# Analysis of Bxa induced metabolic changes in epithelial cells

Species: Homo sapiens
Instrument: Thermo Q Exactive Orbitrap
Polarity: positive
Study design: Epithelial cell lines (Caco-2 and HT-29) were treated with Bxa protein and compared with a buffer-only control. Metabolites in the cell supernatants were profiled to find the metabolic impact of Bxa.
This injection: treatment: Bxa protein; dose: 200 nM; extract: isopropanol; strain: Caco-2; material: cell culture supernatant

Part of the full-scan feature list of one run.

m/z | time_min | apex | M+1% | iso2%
338.976 | 7.78 | 6.3e4 | - | -
717.326 | 7.78 | 3.7e4 | 32 | -
305.070 | 7.78 | 2.9e4 | - | -
480.016 | 7.78 | 2.2e4 | - | -
232.017 | 7.78 | 1.7e4 | - | -
457.019 | 7.78 | 1.7e4 | - | -
544.339 | 7.78 | 1.4e5 | 30 | -
406.964 | 7.78 | 5.6e4 | - | -
628.299 | 7.78 | 5.3e4 | 25 | -
265.923 | 7.78 | 4.0e4 | - | -
701.352 | 7.78 | 3.8e4 | 31 | -
335.013 | 7.78 | 2.5e4 | - | -
490.925 | 7.78 | 1.9e4 | - | -
532.030 | 7.78 | 1.8e4 | - | -
542.939 | 7.78 | 1.8e4 | - | -
150.014 | 7.79 | 1.8e5 | - | -
323.002 | 7.79 | 1.5e5 | 8 | 13
390.990 | 7.79 | 8.6e4 | - | -
333.911 | 7.79 | 7.2e4 | - | -
510.356 | 7.79 | 4.5e4 | 36 | -
474.951 | 7.79 | 3.1e4 | - | -
464.042 | 7.79 | 2.7e4 | - | -
469.886 | 7.79 | 2.0e4 | - | -
612.325 | 7.79 | 1.8e4 | - | -
317.937 | 7.79 | 1.2e5 | 8 | 13
307.028 | 7.79 | 1.2e5 | 7 | 7
297.058 | 7.79 | 1.0e5 | - | -
548.312 | 7.79 | 7.9e4 | 22 | -
249.949 | 7.79 | 6.0e4 | - | -
458.977 | 7.79 | 3.0e4 | - | -
401.898 | 7.79 | 2.8e4 | - | -
385.924 | 7.79 | 2.6e4 | - | -
324.960 | 7.79 | 2.0e4 | - | -
308.986 | 7.80 | 6.9e4 | - | -
375.016 | 7.80 | 6.8e4 | 11 | -
291.054 | 7.80 | 4.6e4 | - | -
88.039 | 7.80 | 3.9e4 | - | -
233.975 | 7.80 | 3.5e4 | - | -
448.069 | 7.80 | 2.5e4 | - | -
450.027 | 7.80 | 2.3e4 | - | -
100.076 | 7.80 | 2.2e4 | - | -
194.102 | 7.80 | 1.8e5 | 8 | -
293.012 | 7.80 | 8.3e4 | - | -
376.974 | 7.80 | 4.1e4 | - | -
392.948 | 7.80 | 2.4e4 | - | -
232.058 | 7.81 | 1.2e5 | 8 | 8
176.092 | 7.81 | 1.2e5 | - | -
301.963 | 7.81 | 9.9e4 | 6 | 8
320.076 | 7.81 | 6.0e4 | 12 | -
361.000 | 7.81 | 3.8e4 | - | -
277.038 | 7.81 | 3.6e4 | - | -
359.042 | 7.81 | 2.2e4 | - | -
437.207 | 7.81 | 2.2e4 | - | -
434.053 | 7.81 | 2.1e4 | - | -
444.961 | 7.81 | 2.1e4 | - | -
443.003 | 7.81 | 2.1e4 | - | -
319.040 | 7.81 | 2.1e4 | - | -
369.950 | 7.81 | 1.9e4 | - | -
453.912 | 7.81 | 1.8e4 | - | -
196.868 | 7.82 | 4.5e4 | - | -
188.068 | 7.82 | 4.4e4 | - | -
180.894 | 7.82 | 4.3e4 | - | -
146.118 | 7.82 | 1.8e4 | - | -
569.434 | 7.82 | 1.7e4 | - | -
164.128 | 7.82 | 4.4e4 | - | -
542.323 | 7.82 | 2.1e4 | 32 | -
218.001 | 7.82 | 1.7e4 | - | -
558.296 | 7.83 | 6.3e4 | 28 | -
142.939 | 7.83 | 2.1e4 | - | -
691.310 | 7.83 | 2.1e4 | - | -
677.295 | 7.83 | 2.0e4 | 40 | -
245.150 | 7.83 | 1.8e4 | - | -
150.112 | 7.83 | 1.0e5 | 8 | -
520.340 | 7.83 | 5.7e4 | 32 | -
661.321 | 7.83 | 4.7e4 | 28 | -
675.336 | 7.83 | 4.2e4 | 32 | -
285.989 | 7.83 | 4.0e4 | - | -
508.340 | 7.83 | 3.2e4 | 27 | -
645.347 | 7.83 | 3.2e4 | 32 | -
546.296 | 7.83 | 3.2e4 | 36 | -
537.298 | 7.83 | 2.2e4 | - | -
266.152 | 7.84 | 4.0e4 | - | -
164.920 | 7.84 | 1.8e4 | - | -
86.096 | 7.84 | 1.0e5 | - | -
255.098 | 7.84 | 9.6e4 | 12 | -
123.055 | 7.84 | 4.5e4 | - | -
310.913 | 7.84 | 1.8e4 | - | -
618.258 | 7.85 | 5.0e4 | - | -
104.107 | 7.85 | 2.4e4 | - | -
378.901 | 7.85 | 2.0e4 | - | -
107.070 | 7.85 | 1.7e4 | - | -
172.094 | 7.86 | 7.7e4 | - | -
659.363 | 7.86 | 3.7e4 | 32 | -
462.862 | 7.86 | 1.8e4 | - | -
226.952 | 7.86 | 8.1e4 | - | -
300.004 | 7.86 | 3.2e4 | - | -
194.118 | 7.86 | 3.1e4 | - | -
158.964 | 7.86 | 3.0e4 | - | -
241.204 | 7.86 | 1.7e4 | - | -
602.284 | 7.87 | 1.4e5 | 28 | 6
645.326 | 7.87 | 3.3e4 | 25 | -
90.977 | 7.87 | 2.9e4 | - | -
670.271 | 7.87 | 2.1e4 | 36 | -
264.181 | 7.87 | 2.1e4 | - | -
586.310 | 7.87 | 1.7e5 | 26 | -
149.993 | 7.87 | 1.3e5 | - | -
629.352 | 7.87 | 6.0e4 | 28 | -
654.297 | 7.87 | 4.0e4 | 26 | -
697.339 | 7.87 | 3.7e4 | 39 | -
345.005 | 7.87 | 2.1e4 | - | -
148.097 | 7.88 | 1.0e5 | - | -
359.021 | 7.88 | 5.0e4 | - | -
374.995 | 7.88 | 2.6e4 | - | -
437.917 | 7.88 | 1.7e4 | - | -
120.102 | 7.88 | 1.2e5 | 5 | -
244.154 | 7.88 | 3.0e4 | - | -
412.972 | 7.88 | 2.0e4 | - | -
317.916 | 7.88 | 2.0e4 | - | -
301.942 | 7.89 | 8.4e4 | - | -
532.281 | 7.89 | 7.4e4 | 26 | -
584.294 | 7.89 | 2.1e4 | - | -
522.064 | 7.89 | 1.9e4 | - | -
516.307 | 7.90 | 9.3e4 | 29 | -
508.377 | 7.90 | 4.4e4 | 21 | -
464.985 | 7.90 | 4.0e4 | - | -
576.015 | 7.90 | 3.6e4 | - | -
160.108 | 7.90 | 2.6e4 | - | -
480.959 | 7.90 | 2.2e4 | - | -
532.973 | 7.90 | 1.9e4 | - | -
644.002 | 7.90 | 1.7e4 | - | -
344.984 | 7.90 | 1.8e5 | 8 | 12
165.967 | 7.90 | 1.6e5 | - | -
396.998 | 7.90 | 5.3e4 | - | -
524.001 | 7.90 | 3.1e4 | - | -
454.077 | 7.90 | 2.8e4 | - | -
167.965 | 7.90 | 2.7e4 | - | -
360.958 | 7.90 | 2.5e4 | - | -
291.033 | 7.90 | 2.1e4 | - | -
746.061 | 7.90 | 2.0e4 | - | -
581.080 | 7.90 | 1.9e4 | - | -
798.074 | 7.90 | 1.8e4 | - | -
381.024 | 7.91 | 8.2e4 | - | -
508.027 | 7.91 | 6.3e4 | 13 | -
202.006 | 7.91 | 6.0e4 | - | -
591.989 | 7.91 | 2.5e4 | - | -
217.980 | 7.91 | 2.4e4 | - | -
687.045 | 7.91 | 2.4e4 | - | -
520.280 | 7.91 | 2.0e4 | - | -
604.086 | 7.91 | 1.9e4 | - | -
744.123 | 7.91 | 1.7e4 | - | -
388.026 | 7.91 | 1.0e5 | - | -
482.325 | 7.91 | 8.2e4 | 22 | -
619.057 | 7.91 | 8.0e4 | - | -
678.073 | 7.91 | 4.4e4 | 21 | 15
647.128 | 7.91 | 3.7e4 | - | -
456.014 | 7.91 | 3.6e4 | - | -
331.008 | 7.91 | 3.6e4 | - | -
567.044 | 7.91 | 3.6e4 | - | -
773.129 | 7.91 | 3.4e4 | 34 | -
504.307 | 7.91 | 3.0e4 | 24 | -
692.110 | 7.91 | 2.3e4 | - | -
649.068 | 7.91 | 2.0e4 | - | -
499.056 | 7.91 | 1.8e4 | - | -
662.099 | 7.92 | 1.4e5 | 18 | 6
440.040 | 7.92 | 1.2e5 | 10 | 8
551.070 | 7.92 | 1.0e5 | 16 | -
276.996 | 7.92 | 9.0e4 | - | -
483.082 | 7.92 | 7.9e4 | 15 | -
386.089 | 7.92 | 6.5e4 | 9 | -
705.141 | 7.92 | 6.1e4 | 24 | -
594.112 | 7.92 | 5.8e4 | 24 | -
635.031 | 7.92 | 4.4e4 | - | -
275.059 | 7.92 | 4.4e4 | - | -
730.087 | 7.92 | 4.0e4 | 25 | -
497.119 | 7.92 | 3.5e4 | - | -
402.063 | 7.92 | 3.4e4 | - | -
335.106 | 7.92 | 3.1e4 | - | -
610.086 | 7.92 | 2.2e4 | - | -
564.604 | 7.92 | 2.0e4 | - | -
721.116 | 7.92 | 1.7e4 | - | -
228.196 | 7.92 | 3.6e4 | - | -
689.167 | 7.93 | 1.1e5 | 21 | -
654.113 | 7.93 | 3.2e4 | - | -
628.028 | 7.93 | 2.0e4 | - | -
688.106 | 7.93 | 2.0e4 | - | -
578.138 | 7.94 | 1.6e5 | 18 | -
603.083 | 7.94 | 1.1e5 | - | -
492.053 | 7.94 | 1.0e5 | - | -
343.047 | 7.94 | 4.5e4 | - | -
84.911 | 7.94 | 4.1e4 | - | -
435.058 | 7.94 | 3.8e4 | - | -
330.013 | 7.94 | 3.2e4 | - | -
608.149 | 7.94 | 2.9e4 | - | -
374.051 | 7.94 | 2.5e4 | - | -
624.604 | 7.94 | 1.9e4 | 39 | -
560.041 | 7.94 | 5.0e4 | - | -
590.611 | 7.94 | 2.3e4 | - | -
632.591 | 7.94 | 2.2e4 | - | -
620.119 | 7.94 | 2.0e4 | 49 | -
757.155 | 7.95 | 6.2e4 | 28 | -
449.011 | 7.95 | 5.5e4 | 11 | -
676.136 | 7.95 | 3.8e4 | 24 | -
565.106 | 7.95 | 3.6e4 | - | -
556.617 | 7.95 | 2.4e4 | 40 | -
782.100 | 7.95 | 2.1e4 | 30 | -
719.178 | 7.95 | 2.0e4 | - | -
680.119 | 7.95 | 1.8e4 | 49 | -
714.113 | 7.95 | 6.4e4 | 21 | -
367.992 | 7.95 | 2.9e4 | - | -
598.598 | 7.95 | 2.6e4 | - | -
612.132 | 7.95 | 2.1e4 | - | -
482.361 | 7.96 | 5.5e4 | 25 | -
633.093 | 7.96 | 2.9e4 | - | -
389.974 | 7.96 | 1.8e4 | - | -
346.010 | 7.97 | 1.4e5 | 11 | -
247.140 | 7.97 | 1.1e5 | 10 | -
671.071 | 7.97 | 3.8e4 | - | -
504.343 | 7.97 | 3.4e4 | 30 | -
218.139 | 7.97 | 1.9e4 | - | -
120.102 | 7.98 | 1.3e5 | 5 | -
90.091 | 7.98 | 8.0e4 | - | -
516.999 | 7.98 | 1.8e4 | - | -
468.309 | 7.98 | 7.4e4 | 21 | -
199.189 | 7.98 | 3.9e4 | - | -
490.291 | 7.99 | 7.1e4 | 27 | -
506.265 | 7.99 | 4.3e4 | 28 | -
158.092 | 7.99 | 3.3e4 | - | -
399.251 | 7.99 | 3.1e4 | - | -
558.278 | 7.99 | 2.7e4 | 34 | -
279.157 | 7.99 | 1.7e4 | - | -
172.094 | 7.99 | 5.1e4 | - | -
258.900 | 7.99 | 1.9e4 | - | -
405.969 | 7.99 | 1.7e4 | - | -
242.926 | 8.00 | 5.6e4 | - | -
146.980 | 8.00 | 3.6e4 | - | -
266.152 | 8.00 | 3.0e4 | 16 | -
194.154 | 8.00 | 2.9e4 | - | -
106.086 | 8.01 | 9.7e4 | - | -
216.085 | 8.01 | 5.4e4 | - | -
197.173 | 8.01 | 3.4e4 | - | -
176.029 | 8.01 | 3.1e4 | - | -
118.065 | 8.01 | 3.3e4 | - | -
231.116 | 8.01 | 2.3e4 | - | -
358.037 | 8.01 | 1.8e4 | - | -
342.063 | 8.02 | 5.3e4 | - | -
314.994 | 8.02 | 5.2e4 | - | -
254.136 | 8.02 | 3.8e4 | - | -
410.050 | 8.02 | 1.9e4 | - | -
285.078 | 8.02 | 1.8e4 | - | -
270.110 | 8.02 | 1.7e4 | - | -
299.020 | 8.02 | 9.4e4 | 7 | -
263.096 | 8.02 | 8.6e4 | 15 | -
189.069 | 8.02 | 4.4e4 | - | -
131.118 | 8.03 | 1.4e5 | 5 | -
114.091 | 8.03 | 6.2e4 | - | -
372.073 | 8.03 | 2.1e4 | - | -
271.952 | 8.03 | 5.3e4 | - | -
344.021 | 8.03 | 3.9e4 | - | -
345.005 | 8.03 | 2.1e4 | - | -
328.047 | 8.04 | 1.3e5 | 8 | -
231.033 | 8.04 | 4.2e4 | - | -
329.031 | 8.04 | 3.9e4 | - | -
151.951 | 8.04 | 2.8e4 | - | -
316.953 | 8.04 | 2.6e4 | - | -
208.973 | 8.04 | 2.5e4 | - | -
313.000 | 8.04 | 2.0e4 | - | -
701.410 | 8.04 | 1.8e4 | - | -
247.007 | 8.04 | 1.8e4 | - | -
420.980 | 8.04 | 1.7e4 | - | -
300.979 | 8.05 | 1.4e5 | 7 | 7
358.058 | 8.05 | 7.6e4 | 9 | -
135.977 | 8.05 | 7.6e4 | - | -
358.000 | 8.05 | 3.2e4 | - | -
290.013 | 8.05 | 3.0e4 | - | -
536.054 | 8.05 | 2.8e4 | - | -
261.044 | 8.05 | 2.5e4 | - | -
374.032 | 8.05 | 2.3e4 | - | -
493.049 | 8.05 | 2.2e4 | - | -
633.068 | 8.05 | 2.0e4 | - | -
605.073 | 8.05 | 1.8e4 | - | -
522.075 | 8.05 | 1.8e4 | - | -
523.059 | 8.05 | 1.8e4 | - | -
371.053 | 8.05 | 1.4e5 | - | -
330.005 | 8.05 | 1.4e5 | - | -
177.025 | 8.05 | 1.1e5 | - | -
255.978 | 8.05 | 1.0e5 | 5 | -
133.061 | 8.05 | 1.0e5 | - | -
217.017 | 8.05 | 9.8e4 | - | -
411.045 | 8.05 | 9.7e4 | 8 | -
192.999 | 8.05 | 7.7e4 | - | -
382.019 | 8.05 | 5.9e4 | - | -
342.026 | 8.05 | 5.5e4 | - | -
232.991 | 8.05 | 5.3e4 | - | -
274.039 | 8.05 | 4.5e4 | - | -
387.027 | 8.05 | 4.5e4 | 9 | -
468.067 | 8.05 | 4.4e4 | - | -
479.033 | 8.05 | 4.2e4 | - | -
425.061 | 8.05 | 3.8e4 | - | -
439.040 | 8.05 | 3.7e4 | - | -
508.060 | 8.05 | 3.4e4 | - | -
155.043 | 8.05 | 3.3e4 | - | -
576.047 | 8.05 | 3.2e4 | - | -
565.081 | 8.05 | 2.7e4 | - | -
158.118 | 8.05 | 2.6e4 | - | -
396.035 | 8.05 | 2.5e4 | - | -
397.993 | 8.05 | 2.5e4 | - | -
455.072 | 8.05 | 2.3e4 | - | -
428.074 | 8.05 | 2.0e4 | - | -
450.006 | 8.05 | 1.9e4 | - | -
415.079 | 8.05 | 1.9e4 | - | -
344.042 | 8.05 | 1.7e4 | - | -
158.027 | 8.06 | 8.4e4 | - | -
76.039 | 8.06 | 5.8e4 | - | -
175.119 | 8.06 | 2.9e4 | - | -
438.379 | 8.06 | 2.4e4 | - | -
427.019 | 8.06 | 2.1e4 | - | -
352.992 | 8.06 | 1.9e4 | - | -
164.930 | 8.06 | 1.8e4 | - | -
134.118 | 8.06 | 1.8e4 | - | -
144.982 | 8.06 | 7.6e4 | - | -
569.433 | 8.06 | 4.8e4 | 35 | -
426.045 | 8.06 | 1.9e4 | - | -
482.083 | 8.07 | 3.1e4 | - | -
526.432 | 8.07 | 2.2e4 | 33 | -
195.123 | 8.07 | 1.9e4 | - | -
550.070 | 8.07 | 1.9e4 | - | -
385.069 | 8.08 | 1.5e5 | 9 | -
207.014 | 8.08 | 1.3e5 | - | -
356.042 | 8.08 | 7.8e4 | 7 | -
123.080 | 8.08 | 4.8e4 | - | -
180.087 | 8.08 | 4.3e4 | - | -
453.056 | 8.08 | 3.8e4 | - | -
442.090 | 8.08 | 3.5e4 | - | -
401.043 | 8.08 | 3.3e4 | - | -
482.406 | 8.08 | 2.5e4 | - | -
317.325 | 8.08 | 2.5e4 | - | -
140.068 | 8.08 | 2.3e4 | - | -
156.042 | 8.08 | 2.1e4 | - | -
185.115 | 8.08 | 1.9e4 | - | -
445.289 | 8.08 | 1.7e4 | 69 | -
288.054 | 8.09 | 6.8e4 | 6 | -
399.084 | 8.09 | 5.7e4 | - | -
524.093 | 8.09 | 3.5e4 | - | -
372.016 | 8.09 | 3.3e4 | - | -
304.028 | 8.09 | 2.6e4 | - | -
429.095 | 8.09 | 2.6e4 | - | -
370.058 | 8.09 | 2.4e4 | - | -
424.029 | 8.09 | 1.9e4 | - | -
570.458 | 8.09 | 1.7e4 | - | -
456.106 | 8.09 | 1.8e5 | 12 | -
472.080 | 8.09 | 3.8e4 | - | -
146.081 | 8.09 | 3.0e4 | - | -
302.070 | 8.09 | 2.9e4 | - | -
125.986 | 8.09 | 2.9e4 | - | -
553.120 | 8.09 | 2.6e4 | - | -
332.081 | 8.09 | 2.0e4 | - | -
219.098 | 8.09 | 1.8e4 | - | -
427.079 | 8.10 | 9.6e4 | 13 | -
222.108 | 8.10 | 5.7e4 | - | -
595.130 | 8.10 | 4.9e4 | - | -
443.053 | 8.10 | 4.3e4 | - | -
513.127 | 8.10 | 4.3e4 | - | -
470.121 | 8.10 | 4.2e4 | - | -
500.132 | 8.10 | 4.1e4 | - | -
259.028 | 8.10 | 3.6e4 | - | -
327.015 | 8.10 | 3.4e4 | - | -
250.178 | 8.10 | 3.1e4 | - | -
345.076 | 8.10 | 3.1e4 | - | -
624.157 | 8.10 | 2.8e4 | - | -
342.989 | 8.10 | 1.9e4 | - | -
495.067 | 8.10 | 1.9e4 | - | -
543.117 | 8.11 | 1.8e5 | 16 | 5
443.117 | 8.11 | 1.7e5 | 7 | -
375.066 | 8.11 | 1.7e5 | 10 | 8
535.130 | 8.11 | 1.6e5 | 13 | -
611.169 | 8.11 | 1.3e5 | 46 | -
619.155 | 8.11 | 1.0e5 | 39 | -
527.645 | 8.11 | 7.8e4 | - | -
703.181 | 8.11 | 4.6e4 | 67 | -
222.988 | 8.11 | 4.5e4 | - | -
535.632 | 8.11 | 4.4e4 | 45 | -
451.105 | 8.11 | 4.1e4 | 31 | -
443.619 | 8.11 | 4.0e4 | 28 | -
627.143 | 8.11 | 3.9e4 | 27 | -
391.040 | 8.11 | 3.1e4 | - | -
528.122 | 8.11 | 1.9e4 | - | -
543.619 | 8.11 | 1.7e4 | - | -
711.168 | 8.11 | 5.9e4 | 28 | -
559.091 | 8.11 | 1.9e4 | - | -
505.161 | 8.12 | 8.1e4 | 15 | -
203.114 | 8.12 | 5.5e4 | - | -
516.152 | 8.12 | 3.8e4 | 40 | -
76.076 | 8.12 | 3.1e4 | - | -
779.219 | 8.12 | 2.8e4 | 55 | -
331.102 | 8.12 | 2.3e4 | - | -
353.084 | 8.12 | 2.0e4 | - | -
492.106 | 8.12 | 1.8e4 | - | -
168.006 | 8.13 | 4.6e4 | - | -
130.043 | 8.14 | 3.0e4 | - | -
147.070 | 8.14 | 6.7e4 | - | -
